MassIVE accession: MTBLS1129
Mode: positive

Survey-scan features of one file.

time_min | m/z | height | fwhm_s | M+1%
0.60 | 117.519 | 9.6e3 | 3 | -
0.60 | 247.138 | 8.4e3 | 3 | -
0.60 | 108.514 | 7.7e3 | 3 | -
0.60 | 401.062 | 7.0e3 | 3 | -
0.60 | 138.671 | 6.9e3 | 2 | -
0.60 | 94.040 | 6.9e3 | 3 | -
0.60 | 288.029 | 5.7e3 | 2 | -
0.60 | 327.004 | 4.8e3 | 2 | -
0.60 | 88.000 | 4.8e3 | 3 | -
0.61 | 237.989 | 1.9e4 | 3 | -
0.61 | 499.024 | 6.6e3 | 3 | -
0.61 | 341.061 | 5.6e3 | 3 | -
0.61 | 216.017 | 4.7e3 | 3 | -
0.62 | 104.107 | 1.4e4 | 8 | -
0.62 | 258.946 | 5.2e3 | 7 | -
0.62 | 348.140 | 5.6e3 | 2 | 19
0.63 | 347.022 | 5.8e3 | 4 | -
0.63 | 404.016 | 6.5e3 | 4 | -
0.64 | 229.155 | 1.4e4 | 3 | -
0.64 | 110.008 | 2.0e4 | 3 | -
0.66 | 282.119 | 3.1e4 | 3 | 12
0.66 | 150.077 | 1.0e4 | 3 | -
0.66 | 294.102 | 5.6e3 | 3 | -
0.67 | 405.210 | 6.2e3 | 3 | 21
0.68 | 172.014 | 8.2e3 | 2 | 17
0.68 | 221.014 | 7.8e3 | 2 | -
0.68 | 349.069 | 5.6e3 | 4 | -
0.68 | 203.050 | 5.4e3 | 8 | -
0.68 | 130.050 | 2.9e4 | 3 | -
0.68 | 110.035 | 2.6e4 | 2 | -
0.68 | 232.013 | 1.1e4 | 3 | -
0.68 | 250.025 | 9.4e3 | 3 | -
0.68 | 343.019 | 9.0e3 | 3 | -
0.68 | 288.962 | 8.8e3 | 3 | -
0.68 | 320.028 | 8.1e3 | 3 | -
0.68 | 125.516 | 6.7e3 | 3 | -
0.68 | 278.020 | 6.6e3 | 3 | -
0.68 | 181.020 | 5.1e3 | 3 | 22
0.68 | 290.134 | 5.0e3 | 4 | -
0.69 | 273.041 | 6.0e3 | 4 | -
0.70 | 241.153 | 1.3e4 | 4 | 14
0.75 | 154.990 | 5.4e3 | 24 | -
0.75 | 165.047 | 5.3e3 | 10 | 20
0.76 | 79.018 | 5.2e3 | 14 | -
0.77 | 128.951 | 1.7e4 | 78 | -
0.77 | 139.018 | 4.9e3 | 20 | -
0.77 | 97.992 | 2.1e4 | 22 | -
0.78 | 206.048 | 8.7e3 | 6 | -
0.79 | 380.995 | 7.6e3 | 6 | -
0.79 | 118.122 | 5.6e3 | 12 | -
0.80 | 236.073 | 1.7e4 | 11 | -
0.80 | 196.986 | 6.1e3 | 6 | -
0.81 | 113.035 | 3.2e4 | 5 | -
0.81 | 171.535 | 2.0e4 | 5 | 13
0.81 | 313.051 | 1.3e4 | 6 | 24
0.81 | 347.038 | 7.3e3 | 5 | -
0.81 | 210.019 | 6.9e3 | 6 | -
0.81 | 162.529 | 1.5e4 | 6 | -
0.81 | 264.051 | 9.6e3 | 4 | -
0.81 | 346.018 | 9.1e3 | 6 | -
0.81 | 181.026 | 5.8e3 | 4 | -
0.82 | 203.007 | 1.4e4 | 4 | -
0.82 | 261.057 | 1.4e4 | 8 | -
0.82 | 192.008 | 9.2e3 | 6 | -
0.82 | 218.151 | 7.3e3 | 18 | -
0.82 | 241.156 | 4.9e3 | 3 | -
0.83 | 269.160 | 3.3e4 | 3 | -
0.83 | 364.062 | 6.2e3 | 10 | -
0.84 | 213.124 | 6.5e3 | 4 | -
0.84 | 464.097 | 2.6e4 | 3 | 17
0.84 | 527.094 | 5.0e3 | 4 | -
0.85 | 283.024 | 1.5e4 | 5 | -
0.85 | 562.064 | 6.2e3 | 3 | 30
0.85 | 683.115 | 5.6e3 | 3 | 37
0.85 | 645.164 | 4.9e3 | 3 | -
0.85 | 204.064 | 3.2e4 | 4 | 9
0.85 | 118.065 | 2.4e4 | 4 | -
0.85 | 121.064 | 2.0e4 | 4 | 9
0.85 | 250.054 | 8.3e3 | 4 | -
0.85 | 103.055 | 7.3e3 | 4 | -
0.85 | 117.058 | 7.0e3 | 3 | -
0.85 | 241.153 | 5.8e3 | 4 | 14
0.85 | 448.116 | 4.8e3 | 3 | 38
0.86 | 401.102 | 3.2e4 | 3 | 16
0.86 | 317.998 | 1.6e4 | 4 | 11
0.86 | 109.064 | 6.4e3 | 4 | -
0.86 | 499.069 | 5.7e3 | 3 | 27
0.86 | 77.039 | 5.4e3 | 4 | -
0.86 | 220.029 | 7.9e3 | 3 | -
0.86 | 326.122 | 7.9e3 | 5 | 21
0.86 | 620.121 | 4.7e3 | 3 | 30
0.87 | 254.112 | 6.4e3 | 3 | -
0.87 | 349.986 | 5.9e3 | 5 | -
0.88 | 248.149 | 1.5e4 | 6 | 13
0.88 | 230.187 | 1.3e4 | 3 | 13
0.89 | 236.070 | 1.2e4 | 4 | -
0.89 | 351.123 | 6.5e3 | 2 | -
0.89 | 170.012 | 4.7e3 | 3 | -
0.90 | 322.076 | 7.3e3 | 5 | -
0.90 | 344.058 | 6.7e3 | 4 | -
0.91 | 301.144 | 9.4e3 | 2 | 18
0.91 | 347.150 | 7.8e3 | 3 | 27
0.91 | 319.153 | 6.6e3 | 3 | -
0.91 | 360.024 | 5.9e3 | 6 | 16
0.91 | 399.112 | 4.9e3 | 2 | 19
0.92 | 432.235 | 7.2e3 | 2 | 19
0.92 | 233.043 | 5.7e3 | 2 | -
0.95 | 279.092 | 7.3e3 | 45 | -
0.95 | 236.070 | 1.7e4 | 2 | -
0.96 | 215.098 | 9.6e3 | 2 | -
0.96 | 187.107 | 8.8e3 | 3 | -
0.96 | 203.034 | 5.1e3 | 4 | -
0.96 | 176.038 | 1.6e4 | 3 | 7
0.98 | 300.006 | 8.5e3 | 5 | -
0.98 | 385.126 | 7.0e3 | 3 | -
0.98 | 516.193 | 5.9e3 | 2 | 26
0.99 | 399.111 | 2.4e4 | 3 | 14
0.99 | 200.077 | 1.1e4 | 4 | 23
0.99 | 331.173 | 8.0e3 | 4 | 35
0.99 | 268.020 | 7.8e3 | 3 | -
0.99 | 470.685 | 4.9e3 | 3 | -
0.99 | 470.185 | 3.2e4 | 3 | 18
0.99 | 364.139 | 1.4e4 | 3 | 12
0.99 | 454.216 | 1.3e4 | 3 | -
0.99 | 234.065 | 1.3e4 | 4 | -
0.99 | 416.259 | 1.0e4 | 3 | 31
0.99 | 462.199 | 9.0e3 | 3 | 49
0.99 | 488.193 | 8.2e3 | 3 | 21
0.99 | 317.115 | 7.3e3 | 4 | -
0.99 | 360.182 | 6.7e3 | 4 | 18
0.99 | 623.263 | 6.4e3 | 3 | 29
0.99 | 301.648 | 5.7e3 | 2 | -
0.99 | 568.150 | 5.6e3 | 3 | 20
0.99 | 303.175 | 4.6e3 | 3 | -
1.00 | 323.126 | 6.3e3 | 4 | -
1.00 | 385.667 | 6.1e3 | 3 | -
1.00 | 286.030 | 5.8e3 | 3 | -
1.00 | 232.029 | 5.7e3 | 4 | -
1.00 | 421.092 | 5.5e3 | 4 | -
1.00 | 301.644 | 5.1e3 | 3 | -
1.00 | 403.103 | 4.7e3 | 4 | -
1.00 | 341.135 | 4.6e3 | 4 | -
1.00 | 233.043 | 9.9e3 | 3 | -
1.01 | 275.090 | 7.0e3 | 6 | -
1.02 | 141.001 | 2.2e4 | 1 | -
1.02 | 88.951 | 2.2e4 | 1 | -
1.02 | 77.039 | 1.9e4 | 2 | -
1.02 | 198.941 | 1.7e4 | 2 | -
1.02 | 273.955 | 1.3e4 | 6 | -
1.02 | 231.908 | 1.1e4 | 2 | -
1.02 | 91.053 | 9.6e3 | 1 | -
1.02 | 151.035 | 9.6e3 | 1 | -
1.02 | 280.098 | 9.5e3 | 1 | -
1.02 | 252.039 | 9.4e3 | 3 | -
1.03 | 327.054 | 5.1e3 | 6 | -
1.03 | 613.157 | 7.2e3 | 6 | 29
1.04 | 307.583 | 9.5e3 | 5 | 62
1.04 | 345.029 | 5.5e3 | 4 | 36
1.05 | 326.057 | 1.4e4 | 4 | 28
1.08 | 127.049 | 6.1e3 | 3 | -
1.09 | 241.153 | 5.5e3 | 4 | 19
1.09 | 241.156 | 5.5e3 | 7 | -
1.11 | 189.007 | 7.1e3 | 3 | -
1.11 | 375.222 | 6.0e3 | 5 | 23
1.14 | 165.047 | 8.2e3 | 47 | -
1.15 | 311.123 | 1.2e4 | 5 | 15
1.17 | 276.143 | 2.5e4 | 4 | 12
1.17 | 294.153 | 7.0e3 | 5 | -
1.23 | 141.958 | 2.8e4 | 53 | -
1.23 | 215.092 | 7.7e3 | 55 | -
1.23 | 139.986 | 4.8e3 | 75 | -
1.24 | 130.966 | 1.4e4 | 77 | -
1.24 | 268.100 | 7.1e3 | 2 | -
1.25 | 185.115 | 4.8e3 | 3 | -
1.27 | 136.062 | 9.5e3 | 6 | -
1.27 | 348.069 | 2.7e4 | 5 | 11
1.29 | 218.142 | 2.9e4 | 5 | -
1.29 | 279.092 | 6.4e3 | 1 | -
1.33 | 220.023 | 5.3e3 | 14 | -
1.33 | 232.927 | 5.4e3 | 49 | -
1.34 | 185.113 | 5.2e3 | 8 | -
1.34 | 112.006 | 4.7e3 | 44 | -
1.35 | 273.951 | 1.1e4 | 3 | -
1.35 | 316.052 | 6.0e3 | 53 | -
1.36 | 218.151 | 1.0e4 | 7 | -
1.36 | 239.101 | 7.5e3 | 5 | -
1.36 | 158.961 | 6.9e3 | 26 | -
1.36 | 231.907 | 5.0e3 | 14 | -
1.43 | 249.630 | 5.7e3 | 6 | 30
1.44 | 306.080 | 1.4e4 | 6 | -
1.46 | 429.067 | 6.7e3 | 6 | -
1.46 | 284.099 | 1.3e4 | 6 | 14
1.46 | 269.086 | 9.0e3 | 5 | -
1.46 | 412.075 | 7.3e3 | 6 | 29
1.46 | 370.028 | 6.7e3 | 7 | -
1.46 | 135.030 | 4.9e3 | 5 | -
1.47 | 574.160 | 1.1e4 | 5 | 25
1.47 | 237.989 | 6.2e3 | 6 | -
1.47 | 638.110 | 5.1e3 | 4 | 29
1.47 | 337.062 | 5.0e3 | 6 | 30
1.47 | 220.999 | 3.1e4 | 6 | -
1.47 | 159.027 | 1.8e4 | 8 | -
1.47 | 559.391 | 1.4e4 | 3 | -
1.47 | 371.049 | 1.4e4 | 6 | 18
1.47 | 119.035 | 1.3e4 | 6 | -
1.47 | 193.002 | 8.7e3 | 6 | -
1.47 | 309.043 | 7.2e3 | 9 | 13
1.47 | 154.021 | 6.5e3 | 6 | 16
1.48 | 388.039 | 5.3e3 | 6 | -
1.48 | 482.997 | 5.1e3 | 5 | -
1.52 | 88.952 | 2.7e4 | 1 | -
1.52 | 77.039 | 1.9e4 | 1 | -
1.52 | 198.940 | 1.7e4 | 1 | -
1.52 | 100.112 | 1.3e4 | 1 | -
1.52 | 188.919 | 1.2e4 | 2 | -
1.52 | 318.878 | 1.2e4 | 2 | -
1.52 | 88.022 | 1.1e4 | 1 | -
1.52 | 231.910 | 1.1e4 | 5 | -
1.52 | 220.875 | 9.6e3 | 2 | -
1.52 | 280.129 | 8.4e3 | 3 | -
1.52 | 86.096 | 5.1e3 | 2 | -
1.52 | 382.072 | 5.0e3 | 2 | -
1.53 | 185.023 | 5.5e3 | 10 | -
1.54 | 231.907 | 5.1e3 | 7 | -
1.60 | 110.008 | 2.7e4 | 53 | -
1.63 | 185.115 | 5.1e3 | 4 | -
1.65 | 158.961 | 7.2e3 | 9 | -
1.66 | 173.078 | 1.2e4 | 5 | -
1.66 | 231.907 | 4.9e3 | 1 | -
1.68 | 236.070 | 2.7e4 | 21 | -
1.68 | 272.936 | 4.7e3 | 4 | -
1.68 | 218.151 | 1.0e4 | 23 | 15
1.69 | 306.059 | 5.1e3 | 5 | -
1.69 | 290.087 | 7.5e3 | 5 | -
1.70 | 159.968 | 9.9e3 | 52 | -
1.70 | 257.975 | 6.9e3 | 22 | -
1.71 | 195.961 | 4.7e3 | 16 | -
1.71 | 220.023 | 7.1e3 | 18 | -
1.72 | 273.955 | 1.3e4 | 31 | -
1.72 | 118.122 | 9.2e3 | 48 | -
1.73 | 128.019 | 2.2e4 | 52 | -
1.74 | 203.034 | 8.5e3 | 50 | -
1.75 | 112.050 | 4.8e3 | 2 | -
1.76 | 160.986 | 1.4e4 | 51 | -
1.76 | 79.018 | 8.0e3 | 50 | -
1.76 | 187.055 | 5.8e3 | 50 | -
1.76 | 291.051 | 2.4e4 | 4 | -
1.76 | 293.073 | 1.2e4 | 4 | 13
1.77 | 134.117 | 1.2e4 | 8 | 7
1.77 | 159.027 | 1.3e4 | 5 | -
1.77 | 527.159 | 4.7e3 | 3 | 28
1.79 | 431.140 | 4.8e3 | 3 | 23
1.79 | 350.659 | 4.8e3 | 2 | 27
1.80 | 453.120 | 6.9e3 | 3 | 24
1.80 | 257.979 | 6.1e3 | 2 | -
1.80 | 439.179 | 6.4e3 | 3 | 23
1.81 | 279.096 | 7.7e3 | 5 | -
1.81 | 185.023 | 6.2e3 | 15 | -
1.82 | 297.109 | 2.7e4 | 3 | -
1.82 | 279.092 | 8.0e3 | 30 | -
1.82 | 139.018 | 6.7e3 | 51 | -
1.82 | 283.130 | 6.2e3 | 3 | -
1.82 | 294.043 | 4.6e3 | 2 | -
1.83 | 209.091 | 1.1e4 | 3 | -
1.83 | 255.944 | 7.6e3 | 51 | -
1.83 | 158.961 | 6.2e3 | 5 | -
1.83 | 192.066 | 2.3e4 | 3 | 10
1.83 | 142.976 | 1.6e4 | 52 | -
1.83 | 146.060 | 1.3e4 | 3 | -
1.83 | 136.075 | 6.8e3 | 3 | -
1.83 | 290.944 | 6.3e3 | 5 | -
1.83 | 174.054 | 4.9e3 | 3 | -
1.84 | 97.991 | 3.0e4 | 51 | -
1.84 | 594.302 | 6.3e3 | 3 | 33
1.85 | 321.108 | 8.5e3 | 3 | 31
1.85 | 444.208 | 4.8e3 | 2 | -
1.85 | 603.265 | 7.2e3 | 2 | -
1.85 | 112.978 | 5.2e3 | 51 | -
1.86 | 167.012 | 8.1e3 | 50 | -
1.86 | 184.003 | 5.5e3 | 22 | -
1.86 | 345.223 | 9.1e3 | 2 | 23
1.87 | 334.521 | 1.1e4 | 2 | -
1.87 | 293.112 | 5.0e3 | 3 | -
1.87 | 318.165 | 4.9e3 | 4 | -
1.87 | 346.033 | 2.5e4 | 2 | 26
1.87 | 630.082 | 2.2e4 | 2 | 18
1.87 | 542.067 | 2.1e4 | 2 | 17
1.87 | 112.050 | 2.0e4 | 2 | -
1.87 | 355.039 | 1.8e4 | 1 | 24
1.87 | 653.109 | 1.8e4 | 2 | -
1.87 | 327.059 | 1.7e4 | 2 | -
1.87 | 136.062 | 1.4e4 | 2 | -
1.87 | 413.201 | 8.7e3 | 3 | 22
1.87 | 668.029 | 8.5e3 | 2 | -
1.87 | 338.046 | 7.4e3 | 2 | -
1.87 | 278.071 | 6.8e3 | 2 | -
1.87 | 388.009 | 6.7e3 | 2 | -
1.88 | 556.002 | 5.6e3 | 2 | -
1.88 | 152.056 | 2.6e4 | 2 | -
1.88 | 153.041 | 2.3e4 | 2 | -
1.88 | 354.030 | 1.5e4 | 2 | 23
1.88 | 307.062 | 1.3e4 | 2 | -
1.88 | 267.136 | 5.4e3 | 3 | -
1.89 | 669.105 | 2.2e4 | 2 | 28
1.89 | 263.068 | 1.6e4 | 2 | 12
1.89 | 479.578 | 1.2e4 | 2 | -
1.89 | 498.552 | 8.0e3 | 2 | -
1.89 | 707.048 | 5.9e3 | 3 | 55
1.89 | 284.157 | 5.7e3 | 2 | -
1.89 | 375.224 | 7.4e3 | 3 | -
1.90 | 234.059 | 1.5e4 | 3 | -
1.90 | 333.991 | 1.2e4 | 3 | -
1.90 | 388.085 | 1.1e4 | 2 | 46
1.90 | 254.161 | 1.0e4 | 2 | -
1.90 | 556.166 | 7.2e3 | 2 | 44
1.90 | 353.133 | 5.6e3 | 2 | 36
1.90 | 380.095 | 5.3e3 | 2 | -
1.90 | 294.144 | 4.8e3 | 3 | -
1.90 | 120.879 | 3.2e4 | 2 | -
1.90 | 534.189 | 2.8e4 | 2 | 24
1.90 | 77.038 | 2.8e4 | 2 | 6
1.90 | 93.070 | 2.6e4 | 3 | -
1.90 | 131.049 | 2.0e4 | 3 | 12
1.90 | 267.029 | 1.7e4 | 3 | -
1.90 | 117.056 | 1.5e4 | 3 | -
1.90 | 302.000 | 1.4e4 | 3 | 12
1.90 | 391.093 | 1.3e4 | 2 | 16
1.90 | 453.065 | 1.0e4 | 3 | 22
1.90 | 286.574 | 8.5e3 | 2 | -
1.90 | 518.212 | 8.3e3 | 2 | 44
1.90 | 564.153 | 7.1e3 | 2 | 83
1.90 | 470.625 | 6.3e3 | 2 | 62
1.90 | 385.083 | 5.6e3 | 2 | -
1.90 | 210.051 | 5.6e3 | 3 | -
1.90 | 654.105 | 5.2e3 | 4 | -
1.90 | 572.637 | 5.1e3 | 2 | -
1.90 | 105.067 | 5.0e3 | 3 | -
1.90 | 759.195 | 4.7e3 | 2 | -
1.91 | 204.032 | 2.1e4 | 3 | -
1.91 | 247.128 | 1.6e4 | 2 | -
1.91 | 467.080 | 8.5e3 | 3 | -
1.91 | 281.113 | 1.4e4 | 3 | -
1.92 | 281.110 | 1.5e4 | 3 | -
1.92 | 439.597 | 8.3e3 | 2 | -
1.92 | 458.572 | 4.8e3 | 2 | -
1.92 | 589.139 | 1.4e4 | 2 | -
1.92 | 279.096 | 9.5e3 | 3 | 18
1.92 | 550.116 | 7.6e3 | 4 | 19
1.92 | 629.136 | 5.2e3 | 2 | -
1.93 | 573.142 | 2.0e4 | 2 | 23
1.93 | 112.050 | 1.4e4 | 2 | -
1.93 | 462.101 | 1.1e4 | 2 | -
1.93 | 336.069 | 3.3e4 | 2 | -
1.93 | 357.248 | 2.2e4 | 2 | -
1.93 | 306.049 | 1.9e4 | 2 | -
1.93 | 298.114 | 1.4e4 | 1 | -
1.93 | 440.093 | 5.9e3 | 3 | 36
1.94 | 244.165 | 2.2e4 | 3 | -
1.94 | 617.203 | 2.0e4 | 1 | 25
1.94 | 179.128 | 7.9e3 | 2 | 26
1.94 | 459.064 | 4.6e3 | 3 | -
1.94 | 440.966 | 6.7e3 | 2 | -
1.94 | 587.619 | 5.3e3 | 2 | 76
1.94 | 322.187 | 4.8e3 | 3 | 25
1.95 | 401.212 | 9.8e3 | 2 | -
1.95 | 382.220 | 5.7e3 | 2 | 54
1.96 | 480.254 | 7.5e3 | 2 | 20
1.96 | 499.116 | 5.3e3 | 2 | -
1.96 | 342.166 | 1.4e4 | 2 | -
1.96 | 136.062 | 1.1e4 | 4 | -
1.96 | 412.748 | 8.1e3 | 2 | -
1.96 | 236.070 | 7.8e3 | 2 | -
1.96 | 255.942 | 7.3e3 | 5 | -
1.96 | 423.239 | 5.4e3 | 2 | 51
1.96 | 159.968 | 5.3e3 | 25 | -
1.97 | 250.093 | 3.2e4 | 2 | -
1.97 | 110.008 | 1.6e4 | 246 | -
1.97 | 263.593 | 1.6e4 | 2 | 7
1.97 | 402.891 | 6.2e3 | 2 | -
1.97 | 574.130 | 5.1e3 | 2 | -
1.98 | 305.084 | 2.4e4 | 2 | 11
1.98 | 328.138 | 1.8e4 | 3 | -
1.98 | 589.774 | 5.9e3 | 2 | 60
1.98 | 394.127 | 5.5e3 | 2 | -
1.99 | 271.073 | 3.2e4 | 2 | -
1.99 | 265.080 | 1.4e4 | 3 | -
1.99 | 509.217 | 6.3e3 | 2 | -
1.99 | 274.175 | 5.0e3 | 2 | -
1.99 | 208.042 | 4.9e3 | 2 | -
2.00 | 128.019 | 1.4e4 | 9 | -
2.00 | 236.073 | 7.5e3 | 2 | -
2.00 | 218.151 | 5.5e3 | 5 | -
2.01 | 217.104 | 8.0e3 | 5 | -
2.01 | 403.881 | 6.6e3 | 2 | 82
2.01 | 357.211 | 6.5e3 | 3 | -
2.01 | 79.018 | 5.5e3 | 24 | -
2.01 | 272.166 | 9.4e3 | 2 | -
2.01 | 546.804 | 8.6e3 | 2 | -
2.01 | 303.170 | 6.5e3 | 3 | -
2.01 | 300.146 | 5.4e3 | 2 | -
